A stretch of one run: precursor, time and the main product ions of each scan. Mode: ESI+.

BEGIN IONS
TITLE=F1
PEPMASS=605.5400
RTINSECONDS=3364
95.0844 88
97.1000 45
109.0999 55
111.1155 24
121.0996 36
123.1153 28
135.1150 38
149.1304 16
265.2491 29
605.5422 100
END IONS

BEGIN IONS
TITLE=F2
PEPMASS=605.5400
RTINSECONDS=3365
149.1314 7
151.1626 5
247.2322 21
249.2578 6
265.2453 100
266.1410 10
267.2034 36
321.3902 22
531.6576 14
549.6187 8
END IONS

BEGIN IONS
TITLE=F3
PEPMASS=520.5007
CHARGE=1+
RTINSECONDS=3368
95.0843 3
252.2651 12
253.2685 12
264.2649 90
265.2683 100
282.2752 19
283.2786 19
503.4940 3
END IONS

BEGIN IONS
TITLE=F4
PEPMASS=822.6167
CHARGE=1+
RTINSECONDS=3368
184.0795 9
327.1126 8
509.4938 4
566.5471 6
584.2831 5
615.6119 7
639.5419 100
763.5552 95
764.4243 7
801.1096 4
END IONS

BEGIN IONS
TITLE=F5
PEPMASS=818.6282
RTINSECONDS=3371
184.0147 100
496.6812 4
506.4730 7
635.7679 4
676.9869 15
677.7440 4
759.5431 98
END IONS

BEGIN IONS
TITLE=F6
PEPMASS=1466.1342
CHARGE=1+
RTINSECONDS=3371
704.9304 7
706.5818 100
720.6975 13
760.6038 66
761.5209 10
774.7061 10
889.8738 4
943.7130 21
1407.3523 4
END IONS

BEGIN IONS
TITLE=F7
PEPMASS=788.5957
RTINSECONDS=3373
184.0551 100
185.0499 31
186.0159 10
603.7042 3
END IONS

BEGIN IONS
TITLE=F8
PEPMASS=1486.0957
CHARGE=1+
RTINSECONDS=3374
692.7504 10
718.6785 89
732.7936 15
743.7185 8
756.9863 18
766.9665 8
768.6709 100
770.2141 28
782.8337 13
794.2072 19
END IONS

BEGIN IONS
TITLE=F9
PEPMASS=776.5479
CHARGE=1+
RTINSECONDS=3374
91.0531 25
93.0687 26
95.0845 25
105.0687 19
107.0843 16
119.0842 20
184.0708 100
292.2957 41
387.2846 52
390.2722 18
END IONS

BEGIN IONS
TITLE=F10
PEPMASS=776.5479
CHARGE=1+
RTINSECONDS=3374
184.0300 5
387.4418 36
390.3408 100
758.7477 29
END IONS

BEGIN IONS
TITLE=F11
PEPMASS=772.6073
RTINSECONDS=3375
184.1229 76
185.1478 14
631.5520 14
649.6274 6
713.5443 6
729.5833 100
767.6063 3
END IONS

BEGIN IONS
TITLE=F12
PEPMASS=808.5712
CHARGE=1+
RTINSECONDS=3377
146.9797 100
184.0706 15
265.2491 4
467.2469 7
603.5261 44
625.5076 82
749.4990 21
808.5712 8
END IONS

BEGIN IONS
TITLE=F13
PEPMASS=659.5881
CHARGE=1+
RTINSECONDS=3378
95.0844 64
97.1000 22
107.0842 8
109.0998 42
111.1154 12
121.0996 18
123.1152 21
135.1150 15
137.1306 9
659.5879 100
END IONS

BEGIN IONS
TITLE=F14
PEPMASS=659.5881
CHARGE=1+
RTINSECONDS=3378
189.1654 23
219.1245 28
235.2084 25
265.1980 30
301.3109 48
339.3543 21
341.4185 37
375.3257 100
585.6967 38
646.3148 24
END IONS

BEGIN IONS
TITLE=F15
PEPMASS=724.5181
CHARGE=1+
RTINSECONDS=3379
91.0531 13
95.0844 14
119.0841 21
121.0996 13
129.0530 16
133.0994 15
203.1765 23
266.2805 26
361.2692 100
364.2564 44
END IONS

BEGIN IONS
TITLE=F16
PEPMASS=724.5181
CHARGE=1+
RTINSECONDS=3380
241.1548 5
361.3159 13
364.3069 58
484.7909 9
578.4747 12
599.6064 20
600.6182 100
706.5526 9
END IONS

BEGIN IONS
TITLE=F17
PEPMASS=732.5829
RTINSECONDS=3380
184.0666 33
586.6239 6
587.7363 21
607.7213 13
608.6078 100
609.6153 44
END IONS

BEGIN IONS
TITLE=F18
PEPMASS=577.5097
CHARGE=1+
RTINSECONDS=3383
95.0844 71
97.1000 29
109.0998 48
111.1154 16
121.0995 28
123.1152 25
135.1150 28
239.2333 15
265.2490 26
577.5107 100
END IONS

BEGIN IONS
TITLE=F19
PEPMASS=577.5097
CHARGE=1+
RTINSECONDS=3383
137.1267 20
173.1891 14
221.2433 26
247.2521 59
265.3044 100
266.2941 22
321.3129 41
503.5781 29
504.7003 15
521.4918 16
END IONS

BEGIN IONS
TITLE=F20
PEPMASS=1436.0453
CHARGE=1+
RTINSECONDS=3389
577.6447 75
690.7776 10
692.6870 22
718.6340 100
732.7892 13
744.5315 19
758.9434 15
927.8866 13
1376.2260 8
1418.1052 20
END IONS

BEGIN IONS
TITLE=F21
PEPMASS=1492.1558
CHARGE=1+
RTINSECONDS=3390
706.6245 78
707.6147 37
732.6652 100
733.5861 34
760.5430 60
761.6260 43
786.7344 48
787.7346 34
800.6956 15
1434.2202 11
END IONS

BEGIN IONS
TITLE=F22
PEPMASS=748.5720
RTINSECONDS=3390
184.1539 21
185.0972 5
387.4117 5
603.6917 6
625.5519 100
650.6295 6
693.1841 5
743.1847 4
END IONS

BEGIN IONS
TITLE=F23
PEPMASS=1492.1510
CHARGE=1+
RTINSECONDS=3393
706.7401 36
731.8713 24
732.8145 100
746.5306 15
760.7271 30
774.6395 34
786.8342 71
788.6689 13
800.7388 19
1433.1737 21
END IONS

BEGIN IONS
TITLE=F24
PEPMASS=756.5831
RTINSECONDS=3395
294.1857 8
573.5853 11
574.7681 6
611.6604 18
631.5195 36
632.5677 33
633.4960 100
636.6893 14
696.4216 7
697.4956 15
END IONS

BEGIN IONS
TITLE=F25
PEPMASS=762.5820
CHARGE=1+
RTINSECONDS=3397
184.0294 100
184.9991 31
186.0059 13
378.2595 31
385.2748 9
744.5730 5
END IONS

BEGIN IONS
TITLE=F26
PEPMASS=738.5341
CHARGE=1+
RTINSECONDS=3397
91.0532 11
95.0844 13
119.0840 17
129.0530 13
133.0995 12
184.0707 18
203.1765 20
280.2963 19
361.2691 100
378.2717 41
END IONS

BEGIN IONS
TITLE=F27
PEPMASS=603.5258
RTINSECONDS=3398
95.0844 100
97.1000 52
109.0998 66
111.1155 25
121.0996 64
123.1153 24
135.1150 63
149.1304 31
265.2491 44
603.5260 63
END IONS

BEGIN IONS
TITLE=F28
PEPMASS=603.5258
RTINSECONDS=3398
135.0733 5
149.0149 5
163.1682 5
247.1654 21
265.1985 100
321.2332 32
529.5292 20
547.6201 4
END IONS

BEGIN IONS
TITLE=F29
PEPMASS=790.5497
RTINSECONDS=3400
184.0371 15
184.9972 5
186.0547 5
605.5880 100
731.6093 20
END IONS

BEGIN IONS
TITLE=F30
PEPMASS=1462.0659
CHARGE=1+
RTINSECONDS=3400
95.0842 8
121.0995 4
124.9980 5
140.0130 4
184.0705 100
577.5095 18
603.5245 21
1269.1201 7
1297.8386 4
1338.2001 4
END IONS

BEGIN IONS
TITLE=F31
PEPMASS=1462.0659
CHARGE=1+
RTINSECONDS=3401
577.5553 55
603.7111 59
718.6741 86
732.6584 53
744.5505 100
745.3009 38
758.9180 17
770.8199 17
901.7408 18
1403.3158 23
END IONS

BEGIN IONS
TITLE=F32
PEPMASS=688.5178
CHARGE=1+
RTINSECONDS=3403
95.0844 6
97.1001 5
121.0997 6
135.1150 6
266.2806 10
311.2541 7
325.2696 100
339.2848 39
350.2410 6
364.2565 16
END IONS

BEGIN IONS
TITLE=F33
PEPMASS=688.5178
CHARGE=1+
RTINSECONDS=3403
325.2657 25
339.3116 11
350.2581 39
364.2945 100
378.2448 6
670.5827 22
END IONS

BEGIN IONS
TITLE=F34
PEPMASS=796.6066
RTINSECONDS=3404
183.9926 100
185.0117 23
186.0391 7
613.5195 6
654.4852 5
655.5970 27
737.5667 21
753.5701 3
END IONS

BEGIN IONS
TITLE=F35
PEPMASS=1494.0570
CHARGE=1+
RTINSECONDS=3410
707.6222 16
732.5757 38
733.7009 64
734.6174 98
735.6572 21
748.4220 15
760.5923 100
761.7075 63
762.6219 27
774.6035 15
END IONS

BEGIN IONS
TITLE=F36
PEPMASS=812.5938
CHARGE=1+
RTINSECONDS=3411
124.9982 3
184.0707 100
185.0743 13
186.0750 5
207.9952 14
605.5427 4
END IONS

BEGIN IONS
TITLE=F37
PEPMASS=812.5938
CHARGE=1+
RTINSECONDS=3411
184.0432 100
185.0066 17
208.0559 12
605.6542 12
627.5854 25
632.7977 10
650.6807 5
714.6924 7
725.5978 16
753.4691 18
END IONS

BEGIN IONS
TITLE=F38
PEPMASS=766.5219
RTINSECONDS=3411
164.0007 5
184.0771 16
625.5742 44
643.6398 3
668.6118 10
707.5190 12
723.5284 100
724.7964 9
END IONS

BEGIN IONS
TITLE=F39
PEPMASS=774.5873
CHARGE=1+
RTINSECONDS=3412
183.9960 100
184.9847 5
186.0706 4
198.0794 8
633.5630 9
651.4966 5
731.6984 17
END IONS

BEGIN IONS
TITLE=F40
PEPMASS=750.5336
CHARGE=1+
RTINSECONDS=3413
91.0532 11
93.0688 11
119.0841 12
131.0839 11
184.0708 21
266.2806 13
359.2535 30
364.2566 24
387.2846 100
392.2872 13
END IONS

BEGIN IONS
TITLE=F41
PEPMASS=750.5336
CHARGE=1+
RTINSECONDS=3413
266.2816 4
359.2640 15
361.3431 4
364.2618 100
387.2713 37
390.2540 16
392.2881 56
609.6317 5
732.6660 24
END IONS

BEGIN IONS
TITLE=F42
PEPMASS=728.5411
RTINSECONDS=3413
146.9797 19
184.0706 20
363.2845 44
364.2875 100
365.2896 56
523.5026 16
587.5320 8
603.4974 11
669.4728 51
728.5455 14
END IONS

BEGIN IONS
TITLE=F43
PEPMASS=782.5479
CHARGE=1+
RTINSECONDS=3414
124.9982 3
146.9798 42
184.0707 100
577.5107 17
599.4922 23
723.4828 5
END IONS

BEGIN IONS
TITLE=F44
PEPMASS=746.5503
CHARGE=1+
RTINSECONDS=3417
184.0262 31
185.0873 4
603.6845 8
604.7139 15
605.6033 100
606.6519 4
END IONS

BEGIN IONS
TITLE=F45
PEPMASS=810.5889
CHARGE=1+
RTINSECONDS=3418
184.1032 20
618.7766 5
630.6676 100
632.7188 12
648.6896 49
751.5200 3
792.8309 3
END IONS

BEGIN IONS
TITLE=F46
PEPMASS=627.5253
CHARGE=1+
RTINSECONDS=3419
91.0531 22
93.0688 14
95.0844 38
105.0686 19
109.0998 21
119.0840 30
133.0994 22
203.1765 23
341.3006 100
627.5254 36
END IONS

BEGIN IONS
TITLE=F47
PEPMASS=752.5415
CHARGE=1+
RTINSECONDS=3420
91.0531 25
93.0688 28
95.0844 30
184.0703 23
266.2802 23
363.2844 87
365.2598 28
387.2848 59
388.2876 100
389.2907 79
END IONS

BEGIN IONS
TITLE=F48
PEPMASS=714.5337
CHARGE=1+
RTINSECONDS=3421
95.0844 26
97.1000 15
109.0998 17
121.0996 22
135.1150 18
292.2958 26
325.2694 100
337.2691 16
339.2846 40
390.2713 14
END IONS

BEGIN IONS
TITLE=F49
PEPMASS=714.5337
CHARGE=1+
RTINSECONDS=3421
263.0850 57
351.3223 100
395.3170 35
551.7207 29
681.9353 71
695.6490 28
697.8131 17
END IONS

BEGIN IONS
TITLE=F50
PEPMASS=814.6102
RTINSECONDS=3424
184.0219 100
185.0020 35
186.0532 9
629.7039 20
691.5400 7
716.7301 4
755.5828 15
771.5573 5
796.7955 9
END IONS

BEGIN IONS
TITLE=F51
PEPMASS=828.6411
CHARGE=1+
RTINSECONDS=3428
184.1506 75
489.4716 30
490.3690 55
645.6964 29
687.7512 44
769.5376 47
770.7402 28
785.6349 37
810.7086 100
818.7371 26
END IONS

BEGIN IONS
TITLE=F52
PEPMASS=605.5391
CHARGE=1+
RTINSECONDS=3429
93.0688 26
95.0844 100
97.1000 43
107.0842 21
109.0998 63
111.1154 21
121.0996 47
123.1152 23
135.1150 44
149.1304 17
END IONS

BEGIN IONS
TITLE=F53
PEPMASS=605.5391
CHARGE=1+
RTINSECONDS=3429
135.0446 8
247.2035 21
248.1788 11
265.2109 100
266.2113 50
267.2377 32
321.2674 18
322.2560 9
530.5561 12
531.5408 21
END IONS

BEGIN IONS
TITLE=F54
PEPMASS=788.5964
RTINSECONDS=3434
184.0092 100
185.0018 25
185.9897 11
END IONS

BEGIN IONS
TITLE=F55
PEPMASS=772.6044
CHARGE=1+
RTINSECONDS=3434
184.0114 100
185.0958 21
186.0887 16
589.5723 5
631.6755 15
649.7150 5
713.5382 10
714.9045 7
729.6604 41
730.3917 5
END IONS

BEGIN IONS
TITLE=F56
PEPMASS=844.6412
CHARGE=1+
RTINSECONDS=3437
184.1797 29
357.4353 6
605.8031 6
659.6104 30
661.5662 9
703.7330 32
754.8230 9
785.0596 20
785.7126 100
826.8702 11
END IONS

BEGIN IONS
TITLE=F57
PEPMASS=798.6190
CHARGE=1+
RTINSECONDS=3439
184.0331 100
184.9693 19
186.1267 7
412.2786 3
591.6493 4
615.5079 3
657.6006 7
675.6772 6
739.5149 75
755.5931 50
END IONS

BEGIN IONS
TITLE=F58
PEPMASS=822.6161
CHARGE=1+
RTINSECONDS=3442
184.0241 100
185.1581 25
283.2186 11
639.5048 17
658.7173 5
681.6897 28
724.6884 5
735.6556 6
763.5695 22
804.7195 6
END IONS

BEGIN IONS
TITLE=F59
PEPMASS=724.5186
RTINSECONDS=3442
119.0841 7
129.0530 6
133.0994 5
146.9798 5
184.0707 5
203.1765 12
266.2806 7
269.2229 7
361.2692 100
364.2566 31
END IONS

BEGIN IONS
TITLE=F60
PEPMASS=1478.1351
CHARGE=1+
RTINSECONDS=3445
718.6536 100
719.6400 8
732.6625 19
733.7317 6
758.6570 13
759.7101 19
760.6658 99
774.6600 13
901.6838 6
943.8022 8
END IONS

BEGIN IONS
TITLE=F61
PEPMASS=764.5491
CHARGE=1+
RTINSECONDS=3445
91.0531 12
93.0687 12
95.0844 11
105.0685 9
119.0840 11
184.0706 100
185.0743 18
186.0748 18
280.2961 16
387.2841 18
END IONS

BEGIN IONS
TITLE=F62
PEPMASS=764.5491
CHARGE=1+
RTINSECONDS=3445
184.0476 13
361.2952 12
378.2728 100
387.2313 50
404.2745 69
705.4886 5
746.5769 27
END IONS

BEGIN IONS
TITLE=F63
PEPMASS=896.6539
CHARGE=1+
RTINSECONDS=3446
310.0251 25
464.3584 100
504.4905 25
543.4919 21
614.5369 19
626.2891 29
782.6823 18
836.6649 95
837.7050 76
878.6219 22
END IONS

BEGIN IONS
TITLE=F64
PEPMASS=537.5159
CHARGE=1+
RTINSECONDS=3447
95.0844 31
149.0427 33
239.2333 29
281.0474 33
282.0477 34
282.2751 100
299.0576 42
299.3009 39
300.0579 38
537.5171 76
END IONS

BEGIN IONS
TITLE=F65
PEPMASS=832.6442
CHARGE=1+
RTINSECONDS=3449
184.0261 24
548.5016 15
552.4287 22
562.2977 20
626.6921 14
649.5255 23
672.7942 15
706.7777 14
773.5978 100
789.4240 78
END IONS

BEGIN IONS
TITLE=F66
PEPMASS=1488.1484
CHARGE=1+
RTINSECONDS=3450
718.6348 17
744.6196 100
758.7335 15
768.6832 3
769.6517 3
770.6417 29
784.7459 3
927.7604 8
1429.2788 4
END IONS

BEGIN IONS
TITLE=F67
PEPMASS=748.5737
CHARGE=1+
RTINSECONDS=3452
183.9774 100
185.0104 15
186.0308 14
625.7305 10
705.6317 10
END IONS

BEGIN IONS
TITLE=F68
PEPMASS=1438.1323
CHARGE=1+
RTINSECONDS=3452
718.6478 100
719.6710 80
720.6708 62
732.7306 18
733.7183 10
734.6870 9
901.7458 8
902.7579 7
1378.1129 4
END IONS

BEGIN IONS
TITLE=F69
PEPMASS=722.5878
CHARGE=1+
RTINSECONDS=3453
184.0706 100
185.0741 24
186.0748 11
END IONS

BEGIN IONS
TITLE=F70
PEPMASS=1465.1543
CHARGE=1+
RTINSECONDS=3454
718.6808 14
719.6586 21
720.6514 100
721.6476 27
734.6591 13
744.6188 65
745.6337 40
746.6352 19
758.6576 11
927.7031 8
END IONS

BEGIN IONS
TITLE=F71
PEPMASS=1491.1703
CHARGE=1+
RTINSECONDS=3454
718.6445 88
720.6608 26
721.7332 24
744.6569 50
745.6747 83
746.6539 100
747.6531 65
748.6940 20
771.6729 36
774.6431 98
END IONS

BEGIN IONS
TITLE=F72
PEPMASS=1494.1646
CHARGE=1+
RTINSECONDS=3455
718.6453 56
719.6763 50
720.6688 63
733.7484 10
745.6969 13
747.7296 10
748.7562 11
774.6646 100
775.6680 61
788.6660 14
END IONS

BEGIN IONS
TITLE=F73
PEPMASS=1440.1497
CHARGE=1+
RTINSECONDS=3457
718.6664 22
719.6829 26
720.6779 100
721.6553 39
722.6499 7
732.6674 5
733.7007 6
734.6716 13
735.6550 5
903.7000 7
END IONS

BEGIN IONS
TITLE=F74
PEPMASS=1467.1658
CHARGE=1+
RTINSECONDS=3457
720.6899 64
721.6782 100
722.6653 64
723.6464 23
744.6848 24
745.6360 47
746.6493 77
747.6507 43
760.6925 14
1408.2747 11
END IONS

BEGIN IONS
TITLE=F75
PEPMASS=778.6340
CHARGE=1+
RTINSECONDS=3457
146.9796 3
184.0707 100
185.0742 37
186.0750 33
187.0781 7
END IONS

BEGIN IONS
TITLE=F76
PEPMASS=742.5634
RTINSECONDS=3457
146.9798 35
184.0707 24
537.5163 44
559.4982 14
682.4753 7
683.4886 100
742.5610 23
END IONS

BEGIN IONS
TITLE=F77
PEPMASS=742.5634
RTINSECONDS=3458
682.8878 11
683.5717 100
684.6226 11
END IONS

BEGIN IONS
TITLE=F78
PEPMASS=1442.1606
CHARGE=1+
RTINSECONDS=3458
720.7629 87
721.6844 100
722.7665 40
734.7437 15
735.7167 17
736.7542 6
903.7844 12
904.9146 12
905.8702 6
1383.4301 5
END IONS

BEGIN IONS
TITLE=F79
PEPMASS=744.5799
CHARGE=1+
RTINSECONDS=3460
184.0573 100
504.3772 10
603.6182 19
684.4707 3
END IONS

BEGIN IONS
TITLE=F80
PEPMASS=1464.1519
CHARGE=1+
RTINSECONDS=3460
718.6178 23
719.6262 23
720.6279 100
734.6849 13
744.6362 81
745.7132 21
746.7083 12
758.6088 14
903.7375 6
927.6766 9
END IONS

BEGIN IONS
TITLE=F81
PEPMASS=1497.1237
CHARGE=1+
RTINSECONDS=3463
720.6907 62
721.5907 100
722.6246 77
735.7372 19
774.6975 33
775.6536 69
776.6671 43
1123.6821 20
1124.6678 27
1136.3107 21
END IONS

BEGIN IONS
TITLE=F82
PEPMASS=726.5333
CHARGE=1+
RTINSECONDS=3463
364.2956 100
392.1844 18
444.3589 46
458.4510 34
667.7786 91
681.7091 16
705.8107 21
708.6179 64
END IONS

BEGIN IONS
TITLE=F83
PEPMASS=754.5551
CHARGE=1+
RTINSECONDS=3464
91.0530 42
93.0687 56
95.0844 62
107.0842 37
121.0995 43
266.2806 62
267.2841 63
389.3001 46
390.3033 100
391.3060 65
END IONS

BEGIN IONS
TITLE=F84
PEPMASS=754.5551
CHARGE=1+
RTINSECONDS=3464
284.2874 18
364.4148 23
365.3305 100
366.3659 18
389.3781 63
390.3894 60
695.6024 72
735.7898 69
736.8118 20
737.8230 19
END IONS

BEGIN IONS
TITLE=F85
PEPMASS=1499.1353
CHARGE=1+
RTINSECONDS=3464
104.1059 8
184.0703 100
185.0736 14
186.0739 11
198.0850 18
464.3426 12
881.0642 7
1269.1505 8
1297.7834 12
1364.2728 7
END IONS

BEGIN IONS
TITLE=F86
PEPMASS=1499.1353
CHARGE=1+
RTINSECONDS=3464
722.6988 27
723.8073 33
775.7358 34
777.8476 37
1125.3452 57
1125.9598 53
1126.9636 42
1127.9821 44
1137.8534 100
1138.9597 82
END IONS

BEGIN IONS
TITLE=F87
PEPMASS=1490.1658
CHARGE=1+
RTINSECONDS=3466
720.6689 22
744.6619 100
745.6539 62
746.6497 89
758.7142 15
759.7057 11
760.7111 12
770.6907 18
927.7186 8
1431.3097 6
END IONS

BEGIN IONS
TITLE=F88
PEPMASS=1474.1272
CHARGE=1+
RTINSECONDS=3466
730.6896 32
739.0641 12
742.7373 18
744.5579 27
844.8265 13
911.5396 14
1071.1355 12
1113.3800 100
1114.2025 33
1414.6702 26
END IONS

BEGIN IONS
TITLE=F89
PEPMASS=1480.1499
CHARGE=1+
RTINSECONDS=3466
719.8148 9
720.6541 100
721.6160 11
734.6652 21
746.6683 13
758.6044 11
759.7134 12
760.6864 73
761.6654 10
774.6787 12
END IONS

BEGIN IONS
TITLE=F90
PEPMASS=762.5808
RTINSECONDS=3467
163.0177 8
184.0501 100
198.0871 15
459.1420 10
510.3265 11
539.2510 10
623.8711 14
637.5930 16
719.6185 20
730.9263 9
END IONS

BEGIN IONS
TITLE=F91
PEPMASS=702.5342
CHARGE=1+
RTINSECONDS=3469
95.0844 18
97.1001 12
109.0999 13
121.0996 13
135.1151 11
149.1305 7
266.2807 29
313.2695 24
339.2849 100
364.2566 15
END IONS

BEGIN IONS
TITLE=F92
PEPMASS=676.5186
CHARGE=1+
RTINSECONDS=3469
95.0845 3
257.2441 4
266.2805 6
285.2387 14
313.2696 100
364.2565 15
END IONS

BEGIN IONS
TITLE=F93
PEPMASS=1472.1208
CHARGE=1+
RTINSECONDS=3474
720.7708 24
721.7188 49
722.5833 43
723.6801 100
724.9308 51
736.8928 21
747.9373 25
748.8423 71
749.9370 52
1111.6138 35
END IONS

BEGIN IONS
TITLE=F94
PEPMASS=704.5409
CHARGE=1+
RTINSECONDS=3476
95.0843 7
184.0706 30
266.2805 7
314.2728 6
339.2845 60
340.2880 100
341.2912 67
364.2561 11
365.2594 16
366.2616 8
END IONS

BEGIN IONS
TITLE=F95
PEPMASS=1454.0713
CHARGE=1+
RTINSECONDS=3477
706.6559 25
707.7268 34
720.7147 100
721.7289 73
732.7192 91
733.7012 43
734.7330 67
746.6522 38
747.6298 36
748.7996 27
END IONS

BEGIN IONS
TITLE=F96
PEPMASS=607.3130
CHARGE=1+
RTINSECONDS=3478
147.1149 13
223.0487 38
224.0521 33
279.1106 71
280.1141 100
281.1166 54
297.1220 11
298.1242 15
299.1267 11
607.3134 24
END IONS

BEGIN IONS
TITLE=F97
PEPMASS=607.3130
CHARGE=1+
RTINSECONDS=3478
243.1590 39
279.1261 82
280.1084 49
281.0833 55
336.2014 38
337.3311 39
494.1613 63
495.2936 100
550.6610 48
551.3383 87
END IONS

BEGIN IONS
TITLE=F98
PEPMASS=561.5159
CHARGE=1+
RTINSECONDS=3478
93.0686 18
95.0844 38
97.0636 20
97.1000 22
107.0841 15
109.0998 25
121.0995 34
135.1149 29
279.2643 100
561.5152 19
END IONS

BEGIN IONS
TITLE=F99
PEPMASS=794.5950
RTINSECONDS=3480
184.0736 100
498.4646 3
508.8025 7
526.4524 10
653.6704 8
735.6641 30
END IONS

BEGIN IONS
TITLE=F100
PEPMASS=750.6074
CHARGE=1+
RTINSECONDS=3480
124.9982 7
184.0707 100
185.0743 42
186.0750 44
187.0786 10
END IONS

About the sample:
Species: Homo sapiens
MS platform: LTQ Orbitrap Velos
Study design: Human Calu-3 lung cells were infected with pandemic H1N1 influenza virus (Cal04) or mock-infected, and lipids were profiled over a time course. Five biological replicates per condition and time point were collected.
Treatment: pandemic H1N1 influenza virus (Cal04)
Extract: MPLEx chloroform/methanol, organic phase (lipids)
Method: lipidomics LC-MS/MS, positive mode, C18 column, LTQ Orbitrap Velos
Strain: Calu-3
Material: cultured lung cells, lipid extract
Time: 0 h
Title: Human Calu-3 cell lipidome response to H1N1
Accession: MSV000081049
